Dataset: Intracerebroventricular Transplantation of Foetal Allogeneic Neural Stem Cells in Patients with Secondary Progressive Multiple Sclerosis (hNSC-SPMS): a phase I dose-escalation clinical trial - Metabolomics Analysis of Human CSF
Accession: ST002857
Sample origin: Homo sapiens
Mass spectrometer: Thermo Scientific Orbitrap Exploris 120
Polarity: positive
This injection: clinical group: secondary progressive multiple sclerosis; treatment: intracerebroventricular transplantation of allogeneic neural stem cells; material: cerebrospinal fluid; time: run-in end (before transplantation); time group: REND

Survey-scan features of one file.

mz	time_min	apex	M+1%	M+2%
227.944	3.82	2.2e5	-	-
788.617	3.82	2.0e5	-	-
400.766	3.82	1.7e5	-	-
169.960	3.82	1.7e5	-	-
118.017	3.82	1.5e5	-	-
100.932	3.82	1.5e5	-	-
261.890	3.82	1.2e5	-	-
142.984	3.82	1.1e5	-	-
294.072	3.82	1.1e5	-	-
669.175	3.82	9.9e4	-	-
105.520	3.82	6.3e5	-	-
338.906	3.82	5.3e5	-	-
200.996	3.82	5.0e5	-	-
420.290	3.82	4.9e5	-	-
107.020	3.82	4.9e5	-	-
172.006	3.82	4.8e5	-	-
326.920	3.82	4.7e5	-	-
153.949	3.82	3.9e5	-	-
201.991	3.82	3.6e5	-	-
155.987	3.82	3.5e5	-	-
125.536	3.82	3.2e5	-	-
313.894	3.82	2.8e5	-	-
154.486	3.82	2.6e5	-	-
120.026	3.82	2.5e5	-	-
91.028	3.82	2.3e5	-	-
484.268	3.82	2.2e5	-	-
129.525	3.82	2.1e5	-	-
222.032	3.82	2.1e5	-	-
96.011	3.82	2.0e5	-	-
177.981	3.82	2.0e5	-	-
119.515	3.82	2.0e5	-	-
249.593	3.82	1.9e5	-	-
427.796	3.82	1.8e5	-	-
70.013	3.82	1.7e5	-	-
360.319	3.82	1.6e5	-	-
254.645	3.82	1.6e5	-	-
215.008	3.82	1.5e5	-	-
189.489	3.82	1.5e5	-	-
74.531	3.82	1.5e5	-	-
224.992	3.82	1.5e5	-	-
